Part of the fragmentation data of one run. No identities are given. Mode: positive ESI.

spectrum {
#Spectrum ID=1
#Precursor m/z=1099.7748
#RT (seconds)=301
#peak_mz, norm. int.
175.1282, 412
421.3394, 354
433.3071, 359
451.3176, 999
469.3284, 749
529.3489, 361
1095.7410, 341
1096.7451, 548
1097.7531, 805
1099.7637, 328
}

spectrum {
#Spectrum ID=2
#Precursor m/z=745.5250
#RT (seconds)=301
#peak_mz, norm. int.
184.0540, 24
497.3576, 77
498.3620, 24
527.3677, 78
528.3720, 34
557.3799, 999
558.3832, 378
559.3875, 75
743.5096, 24
745.5240, 745
}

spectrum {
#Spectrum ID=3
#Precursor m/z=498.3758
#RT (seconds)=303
#peak_mz, norm. int.
144.0788, 42
162.0914, 28
236.1339, 999
237.1371, 129
238.1395, 15
407.4011, 42
408.4100, 16
480.3645, 76
481.3687, 29
498.3755, 317
}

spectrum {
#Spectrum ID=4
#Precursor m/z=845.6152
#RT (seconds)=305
#peak_mz, norm. int.
184.0540, 37
351.2054, 36
353.2215, 69
513.3563, 13
515.3678, 171
516.3700, 48
531.3635, 36
842.5889, 18
843.5992, 246
845.6152, 999
}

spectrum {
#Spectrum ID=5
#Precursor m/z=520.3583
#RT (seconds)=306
#peak_mz, norm. int.
104.0797, 87
184.0540, 355
417.2910, 155
418.2945, 50
433.2866, 999
434.2902, 304
435.2923, 46
461.2818, 35
504.3415, 19
520.3574, 195
}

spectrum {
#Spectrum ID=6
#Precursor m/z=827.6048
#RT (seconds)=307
#peak_mz, norm. int.
317.1986, 23
335.2096, 152
336.2129, 28
485.3565, 45
486.3606, 14
515.3679, 783
516.3716, 253
517.3741, 48
825.5880, 16
827.6042, 999
}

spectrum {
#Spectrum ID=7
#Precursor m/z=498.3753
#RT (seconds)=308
#peak_mz, norm. int.
144.0789, 51
236.1338, 999
237.1372, 123
407.4008, 93
408.4105, 57
478.4756, 32
480.3645, 149
481.3668, 53
495.5027, 32
498.3748, 693
}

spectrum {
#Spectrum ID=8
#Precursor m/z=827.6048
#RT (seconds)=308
#peak_mz, norm. int.
184.0535, 44
317.1967, 24
335.2096, 138
336.2134, 23
485.3575, 43
515.3679, 826
516.3712, 265
517.3749, 48
825.5887, 86
827.6046, 999
}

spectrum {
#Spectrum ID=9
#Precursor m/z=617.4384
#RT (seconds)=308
#peak_mz, norm. int.
317.1969, 42
393.9626, 21
413.9666, 15
455.9836, 17
475.9908, 17
477.9840, 35
540.0021, 100
558.0133, 26
615.4232, 25
617.4380, 999
}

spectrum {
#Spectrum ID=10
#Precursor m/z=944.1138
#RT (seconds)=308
#peak_mz, norm. int.
405.2543, 136
406.2603, 112
435.3192, 172
453.3304, 410
454.3336, 119
471.3437, 165
558.3829, 78
615.3878, 72
940.6609, 999
941.6648, 413
}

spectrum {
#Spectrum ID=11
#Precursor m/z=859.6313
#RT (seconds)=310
#peak_mz, norm. int.
184.0540, 30
367.2376, 277
368.2416, 59
369.2444, 10
485.3569, 27
515.3682, 634
516.3716, 197
517.3744, 39
857.6069, 15
859.6310, 999
}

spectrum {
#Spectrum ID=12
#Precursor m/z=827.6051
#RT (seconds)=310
#peak_mz, norm. int.
184.0541, 147
333.1919, 45
335.2092, 179
485.3608, 47
515.3671, 884
516.3709, 256
517.3754, 52
531.3665, 38
825.5909, 155
827.6052, 999
}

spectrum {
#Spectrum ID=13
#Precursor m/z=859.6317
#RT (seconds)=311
#peak_mz, norm. int.
184.0541, 137
283.0061, 24
367.2375, 199
368.2414, 36
513.3518, 20
515.3681, 493
516.3715, 155
517.3732, 31
857.5987, 67
859.6304, 999
}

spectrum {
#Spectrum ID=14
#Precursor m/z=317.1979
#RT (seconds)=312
#peak_mz, norm. int.
91.0266, 86
105.0410, 71
109.0762, 62
133.0767, 100
147.0578, 229
147.0957, 95
149.0750, 73
187.0875, 63
271.1892, 67
317.1968, 999
}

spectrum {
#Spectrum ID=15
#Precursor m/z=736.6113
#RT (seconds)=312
#peak_mz, norm. int.
236.1338, 115
456.3648, 50
457.3690, 18
474.3752, 339
475.3794, 97
480.3637, 39
498.3763, 136
499.3762, 41
599.5015, 73
736.6113, 999
}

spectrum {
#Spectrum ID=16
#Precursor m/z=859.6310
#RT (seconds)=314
#peak_mz, norm. int.
184.0534, 68
283.0073, 18
367.2371, 244
368.2402, 51
485.3566, 24
515.3682, 579
516.3718, 169
517.3733, 37
857.6041, 59
859.6310, 999
}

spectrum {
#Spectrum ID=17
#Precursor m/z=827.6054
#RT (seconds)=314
#peak_mz, norm. int.
184.0539, 14
333.1938, 10
335.2100, 65
336.2109, 13
515.3679, 289
516.3712, 84
517.3755, 18
531.3644, 17
825.5908, 51
827.6047, 999
}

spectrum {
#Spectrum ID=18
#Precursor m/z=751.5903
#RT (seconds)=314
#peak_mz, norm. int.
133.0772, 484
135.0929, 516
147.0950, 688
149.1100, 510
161.1116, 670
173.1118, 576
175.1284, 735
187.1284, 510
421.3403, 999
439.3519, 906
}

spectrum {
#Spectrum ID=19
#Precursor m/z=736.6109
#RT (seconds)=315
#peak_mz, norm. int.
236.1342, 130
456.3645, 49
474.3754, 329
475.3778, 94
480.3651, 34
498.3758, 138
499.3769, 35
599.5024, 75
600.5051, 23
736.6111, 999
}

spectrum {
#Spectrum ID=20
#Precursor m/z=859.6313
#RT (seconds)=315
#peak_mz, norm. int.
184.0544, 48
367.2377, 169
368.2407, 35
485.3562, 20
515.3685, 431
516.3711, 141
517.3735, 25
775.5393, 21
857.6000, 39
859.6310, 999
}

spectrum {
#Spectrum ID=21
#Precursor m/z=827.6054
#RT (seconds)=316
#peak_mz, norm. int.
184.0536, 62
333.1954, 47
335.2109, 172
336.2139, 39
515.3681, 657
516.3721, 231
517.3752, 39
531.3647, 80
825.5884, 228
827.6047, 999
}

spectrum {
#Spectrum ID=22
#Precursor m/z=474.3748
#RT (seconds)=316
#peak_mz, norm. int.
144.0787, 56
145.0798, 12
236.1335, 999
237.1367, 126
238.1389, 16
313.2614, 26
412.3724, 14
456.3634, 182
457.3655, 63
474.3741, 810
}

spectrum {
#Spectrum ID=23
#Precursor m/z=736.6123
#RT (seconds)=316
#peak_mz, norm. int.
236.1332, 95
456.3652, 43
474.3752, 325
475.3781, 101
480.3656, 43
498.3756, 118
499.3786, 42
599.5034, 70
600.5060, 21
736.6109, 999
}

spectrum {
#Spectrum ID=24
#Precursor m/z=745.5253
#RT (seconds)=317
#peak_mz, norm. int.
184.0542, 15
601.5092, 6
685.5037, 61
686.5063, 25
687.5097, 5
743.5086, 21
745.5250, 999
}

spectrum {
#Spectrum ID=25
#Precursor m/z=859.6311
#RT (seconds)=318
#peak_mz, norm. int.
184.0539, 67
283.0058, 26
367.2368, 52
368.2402, 13
515.3683, 136
516.3705, 39
775.5356, 40
856.5817, 15
857.6069, 64
859.6306, 999
}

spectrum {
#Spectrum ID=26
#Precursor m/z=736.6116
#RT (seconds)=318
#peak_mz, norm. int.
236.1338, 107
456.3636, 49
474.3744, 338
475.3786, 101
480.3641, 37
498.3751, 130
499.3778, 44
599.5019, 78
600.5059, 19
736.6102, 999
}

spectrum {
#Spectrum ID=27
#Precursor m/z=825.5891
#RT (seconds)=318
#peak_mz, norm. int.
184.0540, 47
333.1941, 51
335.2096, 247
336.2135, 48
485.3560, 45
515.3679, 999
516.3712, 277
517.3741, 46
531.3649, 37
825.5888, 301
}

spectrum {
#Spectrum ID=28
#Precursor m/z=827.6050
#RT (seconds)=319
#peak_mz, norm. int.
184.0541, 61
335.2102, 347
336.2133, 63
485.3566, 47
515.3681, 999
516.3713, 316
517.3748, 55
531.3646, 49
825.5886, 103
827.6038, 849
}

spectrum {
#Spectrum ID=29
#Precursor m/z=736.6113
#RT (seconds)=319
#peak_mz, norm. int.
144.0787, 20
236.1340, 101
456.3634, 49
474.3755, 334
475.3792, 88
480.3655, 39
498.3760, 130
499.3788, 46
599.5027, 77
736.6113, 999
}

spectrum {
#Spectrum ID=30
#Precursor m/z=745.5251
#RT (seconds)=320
#peak_mz, norm. int.
140.0445, 23
184.0536, 190
497.3554, 69
557.3804, 134
558.3823, 40
600.4956, 26
601.5126, 95
683.4868, 26
743.5107, 999
745.5229, 428
}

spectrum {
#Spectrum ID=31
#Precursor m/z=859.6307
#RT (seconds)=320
#peak_mz, norm. int.
184.0539, 74
283.0060, 38
367.2371, 64
513.3553, 43
515.3668, 132
516.3702, 43
775.5392, 29
803.5242, 19
857.6145, 139
859.6307, 999
}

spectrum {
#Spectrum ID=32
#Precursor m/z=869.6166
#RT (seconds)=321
#peak_mz, norm. int.
184.0535, 57
335.2098, 135
336.2118, 29
497.3609, 32
527.3692, 38
557.3792, 860
558.3840, 314
559.3864, 61
867.6005, 36
869.6154, 999
}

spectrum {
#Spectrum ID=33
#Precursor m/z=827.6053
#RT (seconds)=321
#peak_mz, norm. int.
184.0540, 35
335.2096, 103
336.2128, 18
485.3556, 17
515.3682, 428
516.3716, 138
517.3751, 27
531.3638, 22
825.5883, 106
827.6046, 999
}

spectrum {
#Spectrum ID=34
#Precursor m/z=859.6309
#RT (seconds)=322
#peak_mz, norm. int.
184.0542, 119
283.0063, 84
367.2376, 103
368.2392, 34
513.3525, 36
515.3676, 298
516.3705, 83
775.5330, 41
857.6119, 222
859.6304, 999
}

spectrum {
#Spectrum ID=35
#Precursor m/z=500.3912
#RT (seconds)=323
#peak_mz, norm. int.
144.0788, 63
236.1338, 999
237.1361, 131
409.4177, 99
480.4949, 46
482.3797, 165
483.3822, 42
497.5207, 49
498.3761, 111
500.3918, 798
}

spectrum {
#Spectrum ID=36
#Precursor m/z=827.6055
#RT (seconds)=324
#peak_mz, norm. int.
184.0540, 32
333.1938, 38
335.2099, 59
336.2143, 9
515.3682, 191
516.3720, 64
531.3635, 23
809.5974, 15
825.5890, 172
827.6052, 999
}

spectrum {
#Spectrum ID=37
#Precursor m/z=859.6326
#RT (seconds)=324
#peak_mz, norm. int.
184.0534, 29
283.0062, 19
365.2221, 15
367.2378, 55
368.2389, 8
515.3680, 71
516.3734, 19
773.5283, 7
857.6093, 47
859.6311, 999
}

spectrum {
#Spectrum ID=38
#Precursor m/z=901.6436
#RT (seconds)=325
#peak_mz, norm. int.
184.0532, 131
367.2372, 191
368.2431, 54
421.3404, 22
557.3790, 543
558.3870, 197
559.3864, 34
899.5775, 39
899.6400, 28
901.6404, 999
}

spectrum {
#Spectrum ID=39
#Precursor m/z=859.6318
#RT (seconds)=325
#peak_mz, norm. int.
184.0541, 19
283.0058, 6
365.2215, 7
367.2385, 17
515.3688, 26
516.3721, 7
857.6119, 25
859.6314, 999
}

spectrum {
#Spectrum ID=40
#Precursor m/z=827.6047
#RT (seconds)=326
#peak_mz, norm. int.
184.0540, 72
335.2101, 223
336.2133, 44
485.3574, 36
515.3682, 609
516.3714, 200
531.3629, 53
824.5775, 47
825.5870, 97
827.6049, 999
}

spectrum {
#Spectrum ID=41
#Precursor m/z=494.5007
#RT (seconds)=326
#peak_mz, norm. int.
72.0494, 58
406.3975, 999
407.4014, 298
408.4128, 331
409.4179, 80
423.4244, 70
477.4735, 373
478.4769, 119
479.4872, 107
494.5002, 312
}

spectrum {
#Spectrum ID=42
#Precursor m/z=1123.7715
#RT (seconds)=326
#peak_mz, norm. int.
184.0538, 332
425.3331, 106
435.3152, 121
453.3288, 266
471.3434, 109
575.3943, 156
631.3824, 103
758.5867, 203
1121.7516, 196
1123.7656, 999
}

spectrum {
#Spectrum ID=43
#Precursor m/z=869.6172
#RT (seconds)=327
#peak_mz, norm. int.
184.0542, 39
335.2091, 46
336.2113, 13
497.3564, 32
557.3793, 195
558.3829, 66
573.3756, 16
809.5997, 20
867.5995, 55
869.6155, 999
}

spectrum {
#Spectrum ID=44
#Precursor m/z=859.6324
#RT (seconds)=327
#peak_mz, norm. int.
184.0538, 28
283.0071, 18
365.2212, 17
367.2363, 16
515.3677, 32
516.3732, 9
531.3656, 9
856.5962, 10
857.6116, 49
859.6313, 999
}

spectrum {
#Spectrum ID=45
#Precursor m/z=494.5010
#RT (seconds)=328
#peak_mz, norm. int.
72.0491, 37
406.3979, 999
407.4019, 310
408.4124, 294
409.4177, 78
423.4250, 60
477.4741, 383
478.4774, 135
479.4879, 118
494.5009, 339
}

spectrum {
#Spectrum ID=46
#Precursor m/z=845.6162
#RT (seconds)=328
#peak_mz, norm. int.
184.0538, 519
515.3679, 84
531.3604, 100
532.3678, 53
547.3621, 43
549.3755, 43
841.5838, 79
842.5841, 224
843.5988, 999
845.6154, 971
}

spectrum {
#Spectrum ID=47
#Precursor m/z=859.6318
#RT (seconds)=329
#peak_mz, norm. int.
184.0547, 27
283.0070, 18
365.2224, 12
367.2360, 29
515.3676, 41
516.3694, 16
531.3655, 12
827.6047, 8
857.6121, 39
859.6316, 999
}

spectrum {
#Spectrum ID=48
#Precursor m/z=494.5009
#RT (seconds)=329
#peak_mz, norm. int.
72.0494, 50
406.3980, 999
407.4017, 322
408.4123, 276
409.4177, 60
423.4238, 55
477.4735, 352
478.4779, 129
479.4886, 112
494.5003, 328
}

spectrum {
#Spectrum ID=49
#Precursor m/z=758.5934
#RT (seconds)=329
#peak_mz, norm. int.
184.0528, 92
498.3744, 60
500.3886, 76
575.5016, 107
671.5239, 999
672.5263, 451
673.5317, 112
684.5563, 163
755.5404, 73
758.5931, 605
}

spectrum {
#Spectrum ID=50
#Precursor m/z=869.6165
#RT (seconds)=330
#peak_mz, norm. int.
184.0540, 119
333.1951, 100
335.2103, 162
497.3573, 42
557.3791, 963
558.3830, 379
559.3892, 44
573.3768, 84
867.5995, 707
869.6166, 999
}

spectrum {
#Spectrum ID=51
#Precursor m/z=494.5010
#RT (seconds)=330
#peak_mz, norm. int.
72.0498, 53
406.3979, 999
407.4016, 331
408.4123, 290
409.4164, 77
423.4250, 57
477.4738, 353
478.4764, 134
479.4892, 115
494.5008, 301
}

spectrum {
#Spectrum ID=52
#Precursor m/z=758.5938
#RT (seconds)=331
#peak_mz, norm. int.
184.0538, 113
498.3744, 61
500.3911, 58
575.5016, 100
671.5231, 999
672.5269, 446
673.5305, 125
684.5529, 147
685.5621, 76
758.5923, 660
}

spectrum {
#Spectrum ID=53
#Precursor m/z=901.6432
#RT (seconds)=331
#peak_mz, norm. int.
184.0536, 167
269.0885, 25
367.2365, 46
498.3640, 22
555.3652, 60
557.3780, 86
558.3787, 33
898.6046, 27
899.6256, 173
901.6436, 999
}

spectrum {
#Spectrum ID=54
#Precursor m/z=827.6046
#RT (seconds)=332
#peak_mz, norm. int.
184.0544, 27
335.2094, 119
515.3683, 501
516.3718, 161
517.3740, 31
531.3628, 93
532.3665, 34
824.5769, 27
825.5894, 368
827.6046, 999
}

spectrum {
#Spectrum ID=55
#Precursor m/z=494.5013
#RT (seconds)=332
#peak_mz, norm. int.
72.0491, 45
406.3976, 999
407.4009, 325
408.4128, 321
409.4178, 78
423.4247, 63
477.4735, 385
478.4774, 136
479.4879, 133
494.5007, 341
}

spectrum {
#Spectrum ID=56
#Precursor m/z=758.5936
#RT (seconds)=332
#peak_mz, norm. int.
184.0538, 136
498.3779, 83
500.3943, 61
575.5040, 109
671.5241, 999
672.5276, 499
673.5302, 125
684.5585, 180
685.5613, 79
758.5928, 705
}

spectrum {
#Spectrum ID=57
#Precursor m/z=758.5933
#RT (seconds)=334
#peak_mz, norm. int.
184.0537, 125
498.3766, 64
500.3916, 76
575.5010, 75
671.5236, 999
672.5275, 481
673.5298, 120
684.5547, 162
685.5602, 78
758.5937, 602
}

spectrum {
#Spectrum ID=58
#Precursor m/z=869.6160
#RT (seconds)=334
#peak_mz, norm. int.
184.0525, 65
335.2095, 71
497.3563, 20
557.3789, 275
558.3840, 107
559.3882, 36
573.3812, 30
809.5912, 32
867.6021, 177
869.6174, 999
}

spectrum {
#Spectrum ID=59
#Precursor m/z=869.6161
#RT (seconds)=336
#peak_mz, norm. int.
184.0539, 18
335.2098, 25
557.3804, 102
558.3827, 37
559.3859, 8
809.5950, 16
810.6007, 8
851.6032, 8
867.6000, 74
869.6162, 999
}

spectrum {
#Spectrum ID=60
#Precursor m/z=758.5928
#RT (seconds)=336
#peak_mz, norm. int.
184.0543, 142
498.3766, 67
500.3934, 76
575.5034, 75
671.5229, 999
672.5264, 457
673.5292, 101
684.5555, 164
685.5576, 87
758.5939, 639
}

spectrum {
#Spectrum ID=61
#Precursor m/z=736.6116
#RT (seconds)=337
#peak_mz, norm. int.
236.1338, 136
456.3647, 63
474.3752, 383
475.3783, 105
476.3817, 21
480.3653, 43
498.3760, 149
499.3796, 42
599.5026, 55
736.6110, 999
}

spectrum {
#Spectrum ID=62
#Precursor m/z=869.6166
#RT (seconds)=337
#peak_mz, norm. int.
184.0544, 17
333.1929, 10
335.2095, 41
557.3796, 111
558.3833, 36
573.3749, 15
809.5939, 18
811.6091, 17
867.5995, 52
869.6160, 999
}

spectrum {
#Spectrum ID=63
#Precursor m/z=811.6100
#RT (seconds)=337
#peak_mz, norm. int.
184.0536, 43
319.2138, 39
467.3702, 13
485.3574, 51
486.3596, 19
515.3680, 999
516.3717, 327
517.3748, 58
811.6099, 673
}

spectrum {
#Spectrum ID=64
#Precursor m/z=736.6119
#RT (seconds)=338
#peak_mz, norm. int.
144.0791, 23
236.1338, 140
456.3635, 61
474.3751, 394
475.3783, 108
480.3652, 46
498.3755, 147
499.3800, 49
599.5021, 49
736.6108, 999
}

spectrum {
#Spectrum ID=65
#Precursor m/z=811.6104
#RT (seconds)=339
#peak_mz, norm. int.
184.0541, 232
319.2148, 55
320.2161, 12
485.3568, 52
486.3580, 17
515.3680, 999
516.3715, 317
517.3743, 73
778.5415, 27
811.6096, 583
}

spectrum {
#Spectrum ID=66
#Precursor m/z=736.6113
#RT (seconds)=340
#peak_mz, norm. int.
144.0789, 21
236.1341, 148
456.3629, 62
474.3750, 406
475.3786, 119
480.3644, 43
498.3756, 157
499.3788, 56
599.5029, 46
736.6108, 999
}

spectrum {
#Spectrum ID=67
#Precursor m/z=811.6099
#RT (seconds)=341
#peak_mz, norm. int.
184.0538, 239
319.2141, 38
485.3568, 54
499.3732, 22
515.3682, 999
516.3714, 357
517.3734, 55
778.5416, 20
809.5916, 22
811.6092, 667
}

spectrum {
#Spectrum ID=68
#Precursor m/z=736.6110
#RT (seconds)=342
#peak_mz, norm. int.
236.1337, 142
456.3641, 56
474.3748, 395
475.3787, 117
476.3807, 21
480.3636, 48
498.3755, 151
499.3787, 46
599.5020, 46
736.6106, 999
}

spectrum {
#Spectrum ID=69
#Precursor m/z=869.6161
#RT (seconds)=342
#peak_mz, norm. int.
184.0539, 46
335.2095, 193
336.2130, 43
515.3673, 41
527.3711, 30
557.3798, 671
558.3830, 233
559.3879, 50
867.5975, 140
869.6149, 999
}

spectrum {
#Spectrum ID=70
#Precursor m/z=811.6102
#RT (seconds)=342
#peak_mz, norm. int.
184.0540, 251
317.1980, 256
318.2028, 49
485.3567, 44
515.3680, 999
516.3719, 260
517.3770, 55
774.5933, 33
809.5936, 612
811.6070, 255
}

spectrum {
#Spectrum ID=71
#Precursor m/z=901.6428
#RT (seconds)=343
#peak_mz, norm. int.
184.0528, 318
293.1997, 27
365.2216, 35
367.2413, 35
557.3825, 77
558.3781, 28
898.6028, 35
898.6954, 31
899.6226, 116
901.6410, 999
}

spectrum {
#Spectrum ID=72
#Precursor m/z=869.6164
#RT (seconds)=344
#peak_mz, norm. int.
184.0533, 63
335.2107, 111
557.3799, 354
558.3834, 149
559.3887, 29
573.3773, 78
574.3756, 23
809.5923, 23
867.5997, 597
869.6163, 999
}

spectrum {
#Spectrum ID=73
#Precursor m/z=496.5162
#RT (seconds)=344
#peak_mz, norm. int.
406.3979, 899
407.4017, 301
408.4132, 999
409.4174, 369
477.4742, 355
478.4772, 106
479.4895, 359
480.4919, 166
494.5003, 363
496.5156, 352
}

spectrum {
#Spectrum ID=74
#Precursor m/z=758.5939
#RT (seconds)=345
#peak_mz, norm. int.
184.0540, 74
415.2764, 46
498.3754, 56
500.3921, 56
671.5237, 999
672.5269, 467
673.5313, 115
684.5569, 166
685.5582, 72
758.5928, 624
}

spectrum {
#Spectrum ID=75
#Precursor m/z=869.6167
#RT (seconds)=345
#peak_mz, norm. int.
184.0538, 66
335.2106, 99
336.2137, 32
497.3563, 33
557.3807, 545
558.3821, 211
559.3851, 40
573.3768, 61
867.6019, 96
869.6155, 999
}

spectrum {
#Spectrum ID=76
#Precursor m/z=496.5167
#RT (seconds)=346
#peak_mz, norm. int.
406.3977, 787
407.4008, 278
408.4133, 999
409.4166, 331
477.4731, 318
478.4790, 125
479.4894, 362
480.4937, 134
494.5012, 358
496.5155, 367
}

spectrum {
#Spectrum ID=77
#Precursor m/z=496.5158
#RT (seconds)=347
#peak_mz, norm. int.
406.3972, 841
407.4013, 252
408.4136, 999
409.4171, 362
477.4744, 354
478.4771, 135
479.4903, 360
480.4925, 126
494.4999, 348
496.5168, 389
}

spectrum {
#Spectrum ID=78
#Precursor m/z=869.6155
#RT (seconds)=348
#peak_mz, norm. int.
184.0528, 112
335.2091, 45
555.3601, 18
557.3780, 238
558.3820, 79
573.3691, 57
809.5889, 19
866.5919, 51
867.6016, 155
869.6158, 999
}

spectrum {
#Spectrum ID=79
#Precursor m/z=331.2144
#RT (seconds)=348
#peak_mz, norm. int.
123.0905, 127
173.1126, 49
185.0809, 47
201.0697, 48
270.0301, 58
331.2141, 999
}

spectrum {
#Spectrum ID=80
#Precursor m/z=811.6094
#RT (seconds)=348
#peak_mz, norm. int.
184.0537, 86
317.1983, 22
319.2130, 30
485.3571, 82
486.3591, 23
515.3681, 999
516.3720, 339
517.3734, 68
809.5916, 69
811.6089, 976
}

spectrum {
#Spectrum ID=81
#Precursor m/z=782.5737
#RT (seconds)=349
#peak_mz, norm. int.
184.0538, 999
185.0575, 55
263.2236, 28
515.3651, 26
599.5026, 265
600.5060, 100
601.5106, 27
697.5399, 67
698.5442, 28
782.5736, 77
}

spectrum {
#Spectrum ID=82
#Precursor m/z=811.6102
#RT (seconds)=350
#peak_mz, norm. int.
184.0542, 21
317.1988, 15
319.2149, 34
485.3559, 67
486.3611, 20
515.3683, 999
516.3711, 318
517.3744, 58
809.5938, 29
811.6094, 734
}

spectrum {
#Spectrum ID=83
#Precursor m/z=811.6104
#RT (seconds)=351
#peak_mz, norm. int.
184.0542, 18
301.2017, 10
319.2144, 44
485.3572, 71
486.3612, 21
515.3685, 999
516.3714, 308
517.3749, 60
811.6097, 769
}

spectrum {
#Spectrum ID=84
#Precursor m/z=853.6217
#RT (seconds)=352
#peak_mz, norm. int.
184.0535, 248
283.0080, 92
439.3546, 78
497.3526, 59
527.3694, 55
557.3812, 999
558.3849, 282
559.3830, 62
575.4991, 99
853.6207, 634
}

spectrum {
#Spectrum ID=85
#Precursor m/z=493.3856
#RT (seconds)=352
#peak_mz, norm. int.
72.0494, 87
406.3981, 999
407.4018, 276
408.4131, 852
409.4169, 165
423.4260, 69
477.4733, 420
478.4789, 126
479.4902, 267
480.4909, 74
}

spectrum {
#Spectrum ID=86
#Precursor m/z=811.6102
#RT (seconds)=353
#peak_mz, norm. int.
184.0538, 62
319.2143, 55
485.3551, 81
486.3596, 22
515.3679, 999
516.3713, 297
517.3755, 62
727.5151, 31
809.5925, 15
811.6094, 804
}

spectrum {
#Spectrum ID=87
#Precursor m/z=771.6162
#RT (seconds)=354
#peak_mz, norm. int.
184.0537, 999
279.2195, 66
421.3407, 93
439.3509, 113
474.3763, 86
685.5367, 75
687.4996, 69
734.5901, 95
750.5919, 118
751.5933, 87
}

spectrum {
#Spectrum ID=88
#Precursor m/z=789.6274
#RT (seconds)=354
#peak_mz, norm. int.
184.0545, 581
496.3589, 261
589.4812, 132
601.5111, 237
699.5490, 131
736.6092, 160
750.5907, 123
756.5809, 999
757.5858, 337
786.6086, 294
}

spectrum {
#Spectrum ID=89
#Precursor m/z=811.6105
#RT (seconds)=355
#peak_mz, norm. int.
184.0543, 82
317.1985, 17
319.2139, 19
485.3556, 26
515.3685, 483
516.3721, 148
517.3770, 28
727.5129, 17
809.5948, 80
811.6094, 999
}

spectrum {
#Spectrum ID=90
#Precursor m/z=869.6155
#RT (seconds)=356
#peak_mz, norm. int.
184.0545, 196
515.3688, 45
557.3771, 103
558.3864, 51
573.3714, 36
736.6140, 45
811.6097, 111
812.6121, 65
867.5986, 283
869.6159, 999
}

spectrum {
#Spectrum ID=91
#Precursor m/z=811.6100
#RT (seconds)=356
#peak_mz, norm. int.
184.0538, 74
317.1981, 197
318.2006, 39
485.3565, 36
515.3681, 836
516.3718, 264
517.3743, 45
721.5244, 35
809.5942, 649
811.6101, 999
}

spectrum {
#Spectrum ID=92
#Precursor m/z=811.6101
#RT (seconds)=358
#peak_mz, norm. int.
184.0537, 139
317.1993, 51
513.3553, 24
515.3685, 504
516.3720, 159
517.3766, 23
721.5226, 28
808.5917, 28
809.5945, 241
811.6096, 999
}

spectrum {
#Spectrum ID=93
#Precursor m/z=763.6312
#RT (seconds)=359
#peak_mz, norm. int.
236.1342, 266
498.3759, 450
500.3903, 594
501.3951, 177
575.4990, 153
672.5270, 216
673.5305, 576
760.6037, 689
761.6111, 245
763.6296, 999
}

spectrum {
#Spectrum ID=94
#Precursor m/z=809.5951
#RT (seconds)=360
#peak_mz, norm. int.
184.0537, 230
207.9809, 124
317.1986, 221
485.3567, 55
513.3525, 89
515.3683, 999
516.3718, 292
517.3757, 50
721.5238, 42
809.5937, 817
}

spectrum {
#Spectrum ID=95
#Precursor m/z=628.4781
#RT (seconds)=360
#peak_mz, norm. int.
144.0790, 51
236.1338, 198
237.1360, 33
372.2312, 68
390.2417, 232
391.2436, 55
456.3634, 69
474.3757, 345
475.3797, 130
628.4781, 999
}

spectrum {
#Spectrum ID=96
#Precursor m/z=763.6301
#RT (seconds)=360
#peak_mz, norm. int.
236.1338, 293
498.3768, 475
500.3913, 759
501.3949, 221
672.5270, 323
673.5311, 752
674.5368, 166
760.6044, 914
761.6096, 307
763.6304, 999
}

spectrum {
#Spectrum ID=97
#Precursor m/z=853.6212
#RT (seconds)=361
#peak_mz, norm. int.
184.0533, 41
319.2145, 34
497.3575, 47
527.3690, 71
533.3800, 78
534.3843, 26
557.3801, 999
558.3830, 335
559.3875, 69
853.6205, 980
}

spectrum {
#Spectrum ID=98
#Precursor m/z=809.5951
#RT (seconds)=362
#peak_mz, norm. int.
184.0540, 181
247.0794, 339
317.1984, 153
359.1380, 437
471.1946, 252
515.3681, 984
516.3719, 283
583.2509, 117
807.3595, 300
809.5947, 999
}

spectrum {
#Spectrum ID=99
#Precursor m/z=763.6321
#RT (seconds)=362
#peak_mz, norm. int.
236.1337, 276
498.3755, 438
500.3911, 692
501.3966, 182
575.5012, 131
672.5258, 234
673.5312, 614
760.6058, 669
761.6107, 275
763.6312, 999
}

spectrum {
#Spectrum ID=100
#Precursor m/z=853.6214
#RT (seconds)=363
#peak_mz, norm. int.
184.0536, 41
283.0071, 20
319.2152, 33
497.3546, 54
527.3691, 67
528.3734, 20
557.3795, 999
558.3829, 364
559.3867, 70
853.6206, 843
}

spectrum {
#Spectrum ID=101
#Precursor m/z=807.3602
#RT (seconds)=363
#peak_mz, norm. int.
135.0174, 308
184.0538, 293
207.9805, 232
247.0792, 939
359.1375, 999
360.1405, 210
471.1948, 559
515.3682, 412
583.2497, 204
807.3609, 475
}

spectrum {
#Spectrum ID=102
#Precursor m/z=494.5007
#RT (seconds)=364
#peak_mz, norm. int.
236.1329, 45
406.3980, 999
407.4002, 353
408.4132, 419
409.4162, 99
423.4241, 66
477.4733, 370
478.4764, 145
479.4876, 169
494.5013, 380
}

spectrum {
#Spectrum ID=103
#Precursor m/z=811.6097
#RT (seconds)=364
#peak_mz, norm. int.
184.0537, 45
321.2291, 8
485.3555, 12
515.3680, 180
516.3711, 55
517.3766, 7
531.3611, 9
808.6725, 9
809.5941, 76
811.6096, 999
}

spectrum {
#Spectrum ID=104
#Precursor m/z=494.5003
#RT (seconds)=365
#peak_mz, norm. int.
236.1338, 43
406.3979, 999
407.4004, 334
408.4122, 376
409.4167, 83
423.4259, 65
477.4736, 356
478.4777, 124
479.4879, 169
494.5015, 414
}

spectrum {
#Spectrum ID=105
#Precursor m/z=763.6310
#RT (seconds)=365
#peak_mz, norm. int.
236.1338, 259
498.3758, 409
499.3789, 123
500.3906, 654
501.3952, 189
672.5266, 162
673.5314, 416
760.6055, 584
761.6124, 197
763.6300, 999
}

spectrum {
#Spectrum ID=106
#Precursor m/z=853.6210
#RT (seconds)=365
#peak_mz, norm. int.
184.0536, 430
283.0080, 147
527.3662, 42
557.3805, 800
558.3814, 367
559.3940, 58
575.5035, 93
576.5090, 50
851.6023, 89
853.6199, 999
}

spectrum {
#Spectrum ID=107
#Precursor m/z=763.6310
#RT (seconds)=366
#peak_mz, norm. int.
236.1338, 254
498.3761, 449
499.3787, 129
500.3914, 724
501.3939, 194
672.5276, 168
673.5317, 435
760.6057, 536
761.6093, 186
763.6309, 999
}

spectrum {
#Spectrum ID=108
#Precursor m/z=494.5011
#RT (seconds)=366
#peak_mz, norm. int.
72.0488, 49
236.1346, 42
406.3976, 999
407.4011, 342
408.4127, 362
409.4188, 89
477.4734, 365
478.4770, 138
479.4892, 151
494.5006, 359
}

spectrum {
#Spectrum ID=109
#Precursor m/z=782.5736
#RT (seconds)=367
#peak_mz, norm. int.
184.0541, 999
185.0571, 63
263.2230, 38
337.2626, 40
350.2596, 33
599.5029, 429
600.5059, 165
697.5403, 165
698.5427, 65
782.5767, 59
}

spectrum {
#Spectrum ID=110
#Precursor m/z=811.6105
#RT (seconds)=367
#peak_mz, norm. int.
184.0539, 57
319.2134, 13
515.3682, 99
516.3723, 28
517.3745, 6
808.5833, 9
808.6692, 18
809.5947, 26
809.6699, 11
811.6100, 999
}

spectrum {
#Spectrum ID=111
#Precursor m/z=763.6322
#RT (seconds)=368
#peak_mz, norm. int.
236.1344, 272
498.3764, 420
499.3796, 123
500.3916, 725
501.3957, 192
672.5264, 169
673.5305, 430
760.6050, 573
761.6110, 214
763.6318, 999
}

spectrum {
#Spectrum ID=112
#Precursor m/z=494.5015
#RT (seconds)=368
#peak_mz, norm. int.
72.0492, 42
236.1332, 43
406.3979, 999
407.4013, 291
408.4126, 342
409.4174, 84
477.4744, 376
478.4783, 167
479.4888, 127
494.5010, 413
}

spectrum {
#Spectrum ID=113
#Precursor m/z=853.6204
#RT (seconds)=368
#peak_mz, norm. int.
184.0539, 65
283.0067, 32
317.1981, 38
497.3572, 51
527.3672, 21
557.3809, 346
558.3834, 115
793.6016, 23
851.6049, 257
853.6216, 999
}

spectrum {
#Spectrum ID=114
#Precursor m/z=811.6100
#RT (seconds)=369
#peak_mz, norm. int.
184.0539, 200
319.2142, 34
485.3569, 19
515.3677, 285
516.3706, 88
808.5922, 19
808.6712, 76
809.5938, 63
809.6701, 42
811.6094, 999
}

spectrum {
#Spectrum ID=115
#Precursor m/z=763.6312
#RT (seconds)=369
#peak_mz, norm. int.
236.1339, 273
498.3761, 430
499.3786, 145
500.3915, 742
501.3935, 200
672.5278, 161
673.5311, 449
760.6053, 514
761.6107, 205
763.6310, 999
}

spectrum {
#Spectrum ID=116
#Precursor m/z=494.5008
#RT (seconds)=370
#peak_mz, norm. int.
236.1348, 59
406.3985, 999
407.4012, 326
408.4137, 341
409.4170, 102
423.4247, 79
477.4734, 400
478.4779, 137
479.4883, 151
494.4999, 416
}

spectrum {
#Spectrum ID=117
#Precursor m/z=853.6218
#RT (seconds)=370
#peak_mz, norm. int.
184.0541, 259
283.0057, 117
317.1952, 110
497.3603, 52
527.3713, 52
555.3621, 112
557.3804, 645
558.3834, 187
851.6060, 571
853.6199, 999
}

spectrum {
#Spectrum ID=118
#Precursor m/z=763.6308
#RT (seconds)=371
#peak_mz, norm. int.
236.1339, 316
498.3761, 495
499.3789, 133
500.3916, 826
501.3945, 219
672.5266, 191
673.5314, 433
760.6050, 496
761.6102, 206
763.6315, 999
}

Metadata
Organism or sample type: Cortinarius causticus
MS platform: impact HD
Study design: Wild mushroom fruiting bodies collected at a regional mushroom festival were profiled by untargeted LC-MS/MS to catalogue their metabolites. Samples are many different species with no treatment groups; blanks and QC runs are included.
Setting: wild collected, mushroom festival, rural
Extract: methanol
Material: mushroom fruiting body tissue
Dataset: Mount Pisgah Mushrooms 2019 Samples
